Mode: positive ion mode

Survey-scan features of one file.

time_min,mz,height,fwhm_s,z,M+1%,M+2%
5.11,447.159,6.9e1,5,-,-,-
5.11,177.055,2.8e1,6,-,-,-
5.13,569.155,4.8e1,4,-,-,-
5.14,133.106,2.5e1,3,-,-,-
5.15,130.970,6.4e1,23,-,-,-
5.16,594.222,4.8e1,10,-,-,-
5.16,158.007,3.2e1,7,-,-,-
5.17,771.651,1.9e1,3,-,-,-
5.18,799.103,7.3e1,3,-,-,-
5.18,588.287,4.2e1,2,-,-,-
5.18,655.146,4.3e1,3,-,-,-
5.18,607.122,3.6e1,3,-,-,-
5.20,323.112,1.5e1,4,-,-,-
5.23,416.240,3.5e1,3,-,-,-
5.23,341.121,3.1e1,3,-,-,-
5.23,449.078,2.7e1,5,-,-,-
5.23,509.118,2.6e1,5,-,-,-
5.23,130.011,1.5e1,6,-,-,-
5.24,105.037,3.3e1,3,-,-,-
5.24,778.218,3.2e1,4,-,-,-
5.24,744.207,1.8e1,3,-,-,-
5.25,186.960,2.9e1,4,-,-,-
5.25,858.108,2.7e1,3,-,-,-
5.26,891.108,7.6e1,3,-,-,-
5.26,141.961,3.4e1,4,-,-,-
5.27,875.111,2.2e1,5,-,-,-
5.27,741.136,2.1e1,4,-,-,-
5.28,1352.217,3.7e1,4,-,-,-
5.28,831.136,2.3e1,3,-,-,-
5.28,579.123,1.9e1,5,-,-,-
5.28,158.000,1.8e1,2,-,-,-
5.29,589.039,3.4e1,5,-,-,-
5.30,1531.160,6.3e1,3,1,55,-
5.30,1009.134,5.3e1,4,-,-,-
5.30,525.087,5.2e1,4,-,-,-
5.30,509.093,2.3e1,4,-,-,-
5.30,633.037,2.3e1,4,-,-,-
5.31,757.140,6.8e1,4,-,-,-
5.31,1008.146,3.0e1,3,-,-,-
5.32,593.020,2.4e1,4,-,-,-
5.33,799.118,2.1e1,4,-,-,-
5.34,507.080,7.7e1,3,-,-,-
5.34,409.138,4.7e1,4,-,-,-
5.35,416.248,7.6e1,4,-,-,-
5.35,137.097,4.9e1,3,-,-,-
5.35,149.132,3.3e1,4,-,-,-
5.35,776.175,1.9e1,4,-,-,-
5.36,141.962,3.4e1,4,-,-,-
5.36,266.057,3.4e1,3,-,-,-
5.36,130.013,1.4e1,6,-,-,-
5.37,195.134,5.9e1,4,-,-,-
5.37,111.988,1.4e1,11,-,-,-
5.38,102.017,1.6e1,3,-,-,-
5.38,154.999,1.4e1,3,-,-,-
5.39,520.192,1.6e1,4,-,-,-
5.40,111.021,3.9e1,8,-,-,-
5.40,112.018,2.1e1,4,-,-,-
5.41,128.955,4.8e1,40,-,-,-
5.41,186.956,3.1e1,8,-,-,-
5.41,158.002,2.9e1,7,-,-,-
5.41,867.188,1.9e1,4,-,-,-
5.42,449.081,3.1e1,3,-,-,-
5.42,102.018,1.6e1,4,-,-,-
5.43,115.969,1.7e1,9,-,-,-
5.44,130.970,6.1e1,45,-,-,-
5.45,158.007,3.3e1,6,-,-,-
5.46,660.152,7.5e1,2,-,-,-
5.46,112.965,1.5e1,4,-,-,-
5.47,491.084,6.3e1,3,-,-,-
5.49,744.149,8.1e1,3,-,-,-
5.49,509.112,3.9e1,6,-,-,-
5.49,186.959,3.3e1,4,-,-,-
5.50,158.003,3.0e1,4,-,-,-
5.50,110.022,2.0e1,11,-,-,-
5.50,112.018,1.7e1,4,-,-,-
5.51,834.156,2.7e1,3,-,-,-
5.51,197.155,2.5e1,3,-,-,-
5.52,963.186,4.4e1,3,-,-,-
5.52,515.081,2.7e1,3,-,-,-
5.53,491.098,5.3e1,4,-,-,-
5.53,714.167,4.2e1,3,-,-,-
5.54,712.145,1.9e1,4,-,-,-
5.54,641.148,1.8e1,3,-,-,-
5.55,771.149,4.4e1,7,-,-,-
5.55,128.953,4.4e1,6,-,-,-
5.55,130.011,1.9e1,10,-,-,-
5.56,715.133,3.7e1,5,-,-,-
5.56,112.021,2.4e1,14,-,-,-
5.58,771.169,3.2e1,4,-,-,-
5.58,581.155,2.3e1,5,-,-,-
5.60,141.963,3.1e1,6,-,-,-
5.62,145.932,1.4e1,10,-,-,-
5.63,741.168,4.0e1,4,-,-,-
5.65,997.210,2.0e1,4,-,-,-
5.66,186.955,3.6e1,11,-,-,-
5.66,158.003,3.6e1,17,-,-,-
5.67,949.202,1.5e1,4,-,-,-
5.68,419.131,2.8e1,3,-,-,-
5.69,112.963,1.8e1,3,-,-,-
5.70,128.953,4.3e1,20,-,-,-
